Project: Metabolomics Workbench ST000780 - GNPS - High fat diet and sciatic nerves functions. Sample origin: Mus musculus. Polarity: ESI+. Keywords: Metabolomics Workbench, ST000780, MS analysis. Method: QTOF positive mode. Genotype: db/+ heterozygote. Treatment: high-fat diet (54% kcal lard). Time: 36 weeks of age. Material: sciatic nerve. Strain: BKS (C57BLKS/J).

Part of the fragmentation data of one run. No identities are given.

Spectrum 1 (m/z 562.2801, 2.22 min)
161.9635 <3>
441.2057 <88>
459.2191 <12>
502.2583 <100>
562.2821 <21>

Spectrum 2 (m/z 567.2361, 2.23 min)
59.0626 <22>
104.1067 <2>
184.0706 <1>
464.3094 <2>
506.3631 <1>
508.3611 <2>
508.3843 <2>
509.3765 <23>
509.4046 <6>
567.2338 <100>

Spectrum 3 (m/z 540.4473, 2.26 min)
89.0617 <8>
104.1080 <4>
133.0811 <3>
133.0893 <5>
177.1121 <3>
177.1281 <4>
195.0370 <2>
283.1819 <6>
327.2036 <44>
346.2122 <12>
372.9693 <4>
410.2885 <4>
431.3389 <7>
441.2079 <9>
441.2243 <4>
459.2227 <3>
482.3524 <21>
502.2554 <9>
504.2738 <2>
522.3504 <8>
523.4006 <3>
523.4190 <14>
540.4481 <100>

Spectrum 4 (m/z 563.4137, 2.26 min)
292.3008 <18>
310.3099 <11>
441.2034 <5>
442.2113 <25>
446.3000 <11>
460.2249 <5>
464.3114 <100>
503.2621 <38>

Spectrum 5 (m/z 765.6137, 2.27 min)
292.3008 <7>
302.3017 <3>
310.3100 <7>
446.2986 <9>
464.3114 <100>
765.6086 <17>

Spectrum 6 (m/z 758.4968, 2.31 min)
441.2060 <64>
459.2166 <12>
502.2599 <100>
758.4957 <60>

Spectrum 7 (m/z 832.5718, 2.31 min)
119.0864 <2>
284.2953 <13>
302.3055 <50>
531.2728 <11>
554.2498 <2>
832.5721 <100>

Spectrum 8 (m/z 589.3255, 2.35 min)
59.0627 <13>
395.2267 <1>
531.2717 <1>
587.4486 <1>
589.3258 <100>

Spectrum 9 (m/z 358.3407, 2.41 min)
59.0621 <100>
152.0621 <4>
229.0387 <5>
256.9641 <27>
341.0939 <90>
358.3419 <33>

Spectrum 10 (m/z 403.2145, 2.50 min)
59.0605 <1>
248.1956 <2>
284.2642 <1>
304.2278 <1>
321.2094 <16>
343.1996 <15>
361.2003 <2>
367.3403 <1>
368.2931 <3>
403.2125 <100>

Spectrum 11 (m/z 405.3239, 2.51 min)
57.0697 <5>
59.0615 <5>
131.0674 <10>
155.0151 <4>
195.0324 <17>
195.0506 <5>
313.2728 <45>
345.1969 <3>
364.0761 <10>
370.3028 <7>
387.3088 <100>
388.3274 <13>

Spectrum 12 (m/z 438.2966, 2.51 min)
59.0625 <7>
60.0707 <3>
89.0595 <9>
127.1090 <4>
133.0852 <12>
149.0208 <8>
177.1087 <5>
195.1241 <5>
239.1500 <79>
266.2810 <32>
284.3018 <12>
295.1552 <4>
321.2074 <9>
336.1832 <14>
337.1802 <16>
337.2094 <11>
378.2388 <17>
380.2365 <12>
403.2513 <5>
403.3307 <5>
420.2730 <5>
420.2938 <21>
421.2689 <23>
421.3494 <29>
438.2971 <100>

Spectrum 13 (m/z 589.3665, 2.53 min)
59.0627 <37>
149.0751 <7>
265.9828 <4>
305.2479 <6>
306.2480 <7>
307.2502 <6>
382.2758 <3>
395.0713 <7>
448.2943 <11>
459.3037 <100>
490.3346 <5>
529.2108 <11>
529.3137 <6>
530.2155 <5>
531.2261 <7>
546.3541 <3>
571.3508 <50>

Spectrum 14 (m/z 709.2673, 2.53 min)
232.9819 <5>
324.9074 <9>
427.0109 <88>
445.0205 <14>
543.3426 <11>
651.4429 <3>
709.2658 <100>

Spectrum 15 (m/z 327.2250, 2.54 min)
62.0626 <4>
77.0406 <1>
95.0851 <1>
98.9845 <1>
152.0628 <2>
153.0693 <1>
215.0237 <4>
228.0969 <1>
228.1097 <1>
233.0411 <3>
251.0449 <2>
309.2985 <6>
310.1828 <1>
310.2836 <6>
327.2279 <100>

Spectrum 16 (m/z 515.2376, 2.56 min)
146.8736 <1>
148.8881 <5>
149.0749 <1>
232.9835 <27>
250.9926 <2>
251.0079 <1>
308.2615 <3>
321.2061 <2>
321.2236 <1>
321.2444 <1>
385.2900 <10>
497.3404 <6>
515.2375 <100>

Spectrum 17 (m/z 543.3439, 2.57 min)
89.0596 <1>
90.0714 <1>
104.1078 <9>
162.9491 <1>
184.0686 <1>
217.0174 <9>
218.0212 <5>
236.9795 <2>
316.9561 <2>
321.2141 <2>
329.2101 <6>
341.2980 <7>
349.2948 <8>
371.2285 <2>
379.2537 <1>
403.2474 <1>
447.2265 <1>
459.2068 <2>
482.2020 <2>
483.1989 <6>
483.3183 <1>
484.2884 <3>
503.2308 <5>
506.3661 <14>
513.8038 <3>
526.2387 <2>
543.3483 <100>

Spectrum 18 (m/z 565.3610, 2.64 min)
149.0740 <9>
195.0349 <23>
268.9467 <3>
310.9947 <5>
329.0049 <8>
353.0479 <5>
358.2718 <7>
371.0542 <63>
435.3035 <100>
547.3539 <57>
565.3638 <40>

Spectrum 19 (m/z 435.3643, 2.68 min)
59.0628 <13>
89.0618 <14>
104.9921 <23>
116.9650 <3>
133.0880 <8>
195.0354 <16>
196.0327 <4>
217.0159 <1>
239.1481 <23>
256.9659 <4>
314.9776 <9>
314.9924 <9>
332.9914 <5>
353.2647 <44>
358.2755 <2>
374.9389 <19>
374.9939 <2>
375.0144 <4>
375.2263 <5>
375.2440 <4>
399.3241 <4>
400.3287 <16>
417.3393 <9>
417.3615 <4>
435.3610 <100>

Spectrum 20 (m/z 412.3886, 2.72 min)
59.0620 <68>
100.1122 <14>
133.0616 <4>
148.8927 <9>
149.0388 <2>
217.0222 <7>
218.0256 <12>
232.9828 <8>
250.9855 <4>
293.0024 <19>
311.0242 <3>
324.3254 <3>
352.0350 <5>
353.2631 <46>
395.2968 <4>
412.3873 <100>

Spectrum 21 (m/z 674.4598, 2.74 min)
163.1134 <2>
267.1218 <27>
323.1857 <44>
379.2484 <4>
415.1748 <22>
433.1836 <23>
471.2380 <24>
489.2472 <39>
527.2980 <44>
545.3075 <71>
583.3602 <10>
601.3738 <33>
639.4275 <8>
657.4395 <16>
674.4630 <100>

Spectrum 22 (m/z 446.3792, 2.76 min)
100.1119 <4>
301.2928 <3>
319.3137 <5>
337.3109 <14>
411.3459 <100>
429.3561 <14>
446.3846 <9>

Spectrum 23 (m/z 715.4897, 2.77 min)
59.0621 <2>
59.0693 <1>
353.2663 <37>
369.2969 <11>
386.2144 <3>
639.2841 <6>
715.4829 <100>

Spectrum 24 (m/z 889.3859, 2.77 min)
59.0619 <4>
59.0702 <3>
195.0342 <43>
253.0892 <100>
695.3578 <22>
889.3913 <17>

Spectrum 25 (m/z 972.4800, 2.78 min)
525.1796 <5>
581.2419 <18>
637.3018 <100>
638.3099 <4>
654.3337 <23>
972.4816 <14>

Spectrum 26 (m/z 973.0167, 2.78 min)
525.1825 <3>
581.2393 <14>
582.2484 <6>
637.3035 <100>
638.3052 <42>
654.3290 <17>
655.3335 <8>

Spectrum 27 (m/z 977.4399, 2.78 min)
637.3041 <20>
638.3075 <6>
659.2837 <100>
718.9740 <10>
719.0091 <3>

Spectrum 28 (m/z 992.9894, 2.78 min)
637.2917 <74>
659.2773 <5>
660.2767 <93>
660.3205 <37>
661.2896 <100>
661.5459 <20>
662.2864 <83>
662.3096 <10>
662.4973 <10>
662.5227 <30>
662.5610 <29>
695.3745 <36>
933.0079 <18>

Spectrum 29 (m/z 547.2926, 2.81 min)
217.0169 <100>
353.2700 <10>
547.2903 <29>

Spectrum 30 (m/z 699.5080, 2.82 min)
295.1954 <39>
313.2053 <5>
337.2876 <4>
351.2230 <2>
369.2379 <39>
369.3013 <7>
387.2431 <34>
405.2540 <2>
429.2422 <3>
429.2609 <4>
461.2876 <9>
534.3674 <1>
551.4328 <5>
583.2570 <2>
607.4598 <31>
625.4706 <45>
639.3138 <6>
639.4692 <4>
639.4969 <5>
659.2862 <2>
697.2429 <4>
699.5072 <100>

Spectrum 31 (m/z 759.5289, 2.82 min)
295.1938 <31>
313.2044 <4>
369.2293 <11>
387.2419 <7>
429.2521 <100>
607.4597 <8>
625.4696 <10>
699.5075 <36>
759.5262 <77>

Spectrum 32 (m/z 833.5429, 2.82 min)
195.0341 <20>
196.0354 <7>
295.1919 <11>
369.2171 <5>
503.1072 <5>
503.2698 <18>
668.4055 <100>
668.4613 <3>
668.8950 <10>
743.3143 <5>
743.3317 <8>
797.4779 <11>
817.3622 <10>
833.5305 <14>

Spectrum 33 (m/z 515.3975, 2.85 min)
131.0042 <9>
223.0484 <13>
231.1456 <17>
295.1953 <31>
313.2738 <4>
321.2079 <13>
350.2580 <100>
385.2927 <4>
387.2431 <15>
395.2306 <7>
395.2530 <6>
409.2281 <11>
416.0443 <3>
455.2389 <8>
455.2660 <14>
455.3006 <5>
513.7543 <3>
515.3973 <92>

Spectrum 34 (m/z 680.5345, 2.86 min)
184.0719 <3>
231.1425 <5>
239.2362 <17>
240.2415 <16>
295.1972 <6>
313.2740 <58>
314.2761 <64>
315.2794 <36>
331.2848 <77>
332.2872 <100>
333.2902 <67>
348.3121 <43>
349.3142 <62>
350.2586 <68>
350.3168 <39>
350.7588 <3>
387.2430 <6>
515.3964 <83>
515.9010 <4>
680.5314 <3>

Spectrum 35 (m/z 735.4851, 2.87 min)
184.0752 <1>
295.1936 <25>
313.2046 <4>
369.2311 <12>
379.2768 <4>
387.2381 <12>
405.0901 <1>
405.2069 <10>
607.4559 <11>
607.4770 <2>
625.4672 <22>
699.4669 <1>
699.5063 <31>
735.4805 <100>

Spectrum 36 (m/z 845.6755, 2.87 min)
295.1977 <4>
313.2044 <4>
350.2579 <61>
350.7657 <5>
353.2625 <10>
409.2229 <10>
455.2129 <7>
455.2363 <3>
488.3193 <5>
514.2182 <8>
515.2300 <14>
515.2505 <3>
515.2805 <7>
515.2987 <8>
515.3989 <100>
515.8983 <6>
647.4355 <3>
647.4692 <11>
659.5799 <6>
660.5916 <7>
680.5403 <19>
681.0482 <6>
721.4891 <82>
723.4759 <6>
723.5262 <3>
783.4756 <10>
785.4902 <8>
785.5774 <9>
845.6752 <16>

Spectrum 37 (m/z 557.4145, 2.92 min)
89.0606 <8>
133.0859 <9>
159.0857 <2>
177.1148 <4>
195.0347 <4>
199.1264 <2>
201.0444 <13>
217.0188 <8>
221.1412 <6>
243.1527 <3>
299.0639 <2>
313.3184 <6>
356.0781 <2>
357.0636 <5>
358.0612 <5>
361.2106 <3>
363.2815 <5>
363.3105 <8>
372.0960 <5>
372.2344 <3>
374.1098 <9>
428.2552 <3>
436.7816 <3>
437.2196 <3>
451.2797 <10>
484.1911 <6>
499.3731 <6>
499.4012 <10>
514.2963 <3>
526.8729 <7>
540.2531 <27>
540.2944 <4>
540.3916 <2>
548.8941 <23>
548.9155 <3>
557.4155 <100>

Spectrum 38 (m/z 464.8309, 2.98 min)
124.9979 <13>
149.0199 <7>
184.0732 <32>
292.2985 <40>
446.3111 <100>

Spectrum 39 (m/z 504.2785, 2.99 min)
118.9188 <2>
136.9322 <2>
161.9641 <10>
174.9490 <4>
196.0375 <2>
370.3576 <4>
395.3106 <2>
414.8426 <6>
443.2228 <43>
443.2390 <9>
443.2617 <3>
461.2341 <10>
486.3391 <9>
504.2826 <100>

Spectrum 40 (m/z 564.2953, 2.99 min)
161.9618 <5>
443.2196 <73>
461.2319 <15>
504.2755 <100>
522.2813 <3>
564.2946 <29>
